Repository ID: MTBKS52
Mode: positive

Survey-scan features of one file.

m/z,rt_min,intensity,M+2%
428.358,15.90,1.1e1,-
284.918,15.91,2.3e1,-
110.022,15.91,1.9e1,-
839.523,15.91,1.8e1,-
514.534,15.91,1.5e1,-
646.625,15.91,4.3e1,-
565.554,15.91,3.7e1,-
441.332,15.91,2.0e1,-
633.440,15.91,1.4e1,-
355.273,15.91,1.4e1,-
607.609,15.92,4.1e1,-
644.608,15.92,3.9e1,-
661.652,15.92,2.5e1,-
570.482,15.92,2.1e1,-
518.471,15.92,1.8e1,-
487.369,15.92,1.3e1,-
453.803,15.92,1.3e1,-
534.513,15.93,3.7e1,-
384.357,15.93,3.4e1,-
642.602,15.93,2.8e1,-
494.472,15.93,2.4e1,-
165.998,15.93,2.1e1,-
643.598,15.93,1.9e1,-
540.557,15.94,4.9e1,-
560.533,15.94,3.9e1,-
628.585,15.94,3.4e1,-
637.650,15.94,3.1e1,-
513.521,15.94,1.3e1,-
595.600,15.95,4.2e1,-
588.548,15.95,4.2e1,-
142.991,15.95,2.3e1,-
669.604,15.95,1.8e1,-
158.971,15.95,1.2e1,-
186.984,15.96,3.4e1,-
339.347,15.96,2.7e1,-
555.570,15.96,2.5e1,-
572.523,15.96,2.5e1,-
102.130,15.96,1.9e1,-
663.471,15.96,1.6e1,-
335.279,15.96,1.0e1,-
664.677,15.97,4.5e1,-
526.536,15.97,3.6e1,-
690.683,15.97,3.0e1,-
520.494,15.97,2.8e1,-
498.508,15.97,2.7e1,-
182.196,15.97,2.7e1,-
528.553,15.97,2.5e1,-
525.511,15.97,2.5e1,-
443.345,15.97,1.7e1,-
545.486,15.97,1.6e1,-
697.674,15.97,1.2e1,-
579.570,15.97,4.3e1,-
588.559,15.97,3.9e1,-
591.568,15.97,3.7e1,-
690.699,15.97,3.0e1,-
603.573,15.97,2.5e1,-
700.685,15.97,1.9e1,-
480.460,15.97,1.6e1,-
528.422,15.97,1.3e1,-
103.960,15.98,2.7e1,-
535.512,15.98,2.4e1,-
523.361,15.98,2.0e1,-
927.242,15.98,1.8e1,-
671.627,15.98,1.3e1,-
667.699,15.98,1.3e1,-
533.365,15.98,9.1e0,-
553.553,15.99,3.2e1,-
512.525,15.99,3.1e1,-
647.628,15.99,2.9e1,-
682.707,15.99,2.0e1,-
115.967,15.99,1.4e1,-
470.475,15.99,1.3e1,-
567.564,16.00,4.3e1,-
658.629,16.00,3.4e1,-
621.620,16.00,3.3e1,-
676.685,16.00,2.9e1,-
561.519,16.00,2.2e1,-
541.570,16.00,1.9e1,-
584.511,16.00,1.8e1,-
136.026,16.00,1.6e1,-
526.435,16.00,1.0e1,-
113.974,16.00,9.7e0,-
634.633,16.01,4.8e1,-
548.524,16.01,4.6e1,-
631.599,16.01,3.5e1,-
611.631,16.01,2.4e1,-
668.618,16.01,2.0e1,-
559.505,16.01,1.9e1,-
756.558,16.02,4.2e1,-
623.638,16.02,3.3e1,-
645.611,16.02,3.3e1,-
569.582,16.02,2.8e1,-
688.682,16.02,2.6e1,-
702.693,16.02,2.2e1,-
646.633,16.02,4.4e1,-
593.586,16.02,4.0e1,-
243.888,16.02,4.0e1,-
217.110,16.02,2.0e1,-
714.695,16.02,1.7e1,-
367.291,16.03,3.9e1,-
674.658,16.03,3.3e1,-
512.519,16.03,3.3e1,-
579.574,16.03,3.3e1,-
537.519,16.03,3.2e1,-
692.711,16.03,3.2e1,-
391.290,16.03,1.7e1,-
765.482,16.03,1.4e1,-
728.709,16.03,1.2e1,-
504.459,16.03,1.2e1,-
610.624,16.04,4.3e1,-
313.246,16.04,3.1e1,-
615.568,16.04,2.7e1,-
642.594,16.04,2.7e1,-
639.667,16.04,2.6e1,-
570.607,16.04,2.0e1,-
717.715,16.04,1.5e1,-
397.293,16.04,1.5e1,-
596.620,16.05,5.1e1,-
581.590,16.05,4.0e1,-
547.496,16.05,3.1e1,-
539.538,16.05,3.0e1,-
401.294,16.05,2.4e1,-
245.888,16.05,2.0e1,-
691.700,16.05,1.6e1,-
138.982,16.05,1.1e1,-
395.225,16.05,1.1e1,-
754.733,16.05,1.0e1,-
482.472,16.06,2.3e1,-
666.713,16.06,2.1e1,-
284.925,16.06,1.7e1,-
511.497,16.06,1.6e1,-
165.992,16.06,1.5e1,-
273.175,16.06,1.2e1,-
408.350,16.06,1.1e1,-
497.485,16.06,1.1e1,-
638.659,16.07,4.2e1,-
662.664,16.07,4.1e1,-
141.985,16.07,3.7e1,-
549.524,16.07,3.5e1,-
637.640,16.07,2.8e1,-
653.673,16.07,2.3e1,-
684.650,16.07,2.2e1,-
545.477,16.07,1.3e1,-
182.972,16.08,3.5e1,-
547.507,16.08,2.5e1,-
670.643,16.08,2.4e1,-
587.538,16.08,2.1e1,-
927.261,16.08,2.0e1,-
102.127,16.08,1.9e1,-
758.763,16.08,1.0e1,-
634.627,16.08,5.0e1,-
605.582,16.08,4.2e1,-
574.545,16.08,4.1e1,-
534.511,16.08,2.8e1,-
523.505,16.08,2.1e1,-
520.492,16.08,2.1e1,-
245.882,16.08,1.8e1,-
536.521,16.09,4.8e1,-
524.520,16.09,4.7e1,-
674.658,16.09,3.9e1,-
589.539,16.09,3.0e1,-
688.674,16.09,3.0e1,-
551.545,16.09,2.9e1,-
145.956,16.09,2.0e1,-
443.334,16.09,1.7e1,-
505.445,16.09,1.3e1,-
563.534,16.10,3.1e1,-
642.594,16.10,3.0e1,-
535.501,16.10,2.6e1,-
533.367,16.10,1.1e1,-
647.636,16.11,3.4e1,-
586.539,16.11,3.0e1,-
223.991,16.11,3.0e1,-
569.591,16.11,2.9e1,-
658.632,16.11,2.8e1,-
642.604,16.11,2.7e1,-
670.627,16.11,2.1e1,-
783.586,16.11,2.1e1,-
141.961,16.11,1.9e1,-
804.545,16.11,1.3e1,-
674.470,16.11,1.3e1,-
596.606,16.12,4.7e1,-
610.631,16.12,4.6e1,-
628.574,16.12,4.0e1,-
560.517,16.12,3.2e1,-
639.649,16.12,2.3e1,-
384.355,16.12,2.2e1,-
556.584,16.12,2.0e1,-
623.518,16.12,1.6e1,-
371.277,16.12,1.6e1,-
703.580,16.12,1.5e1,-
110.021,16.12,1.4e1,-
102.096,16.12,1.3e1,-
607.601,16.13,4.4e1,-
756.557,16.13,4.1e1,-
678.686,16.13,3.6e1,-
676.659,16.13,3.3e1,-
583.604,16.13,2.9e1,-
598.633,16.13,2.3e1,-
621.431,16.13,2.0e1,-
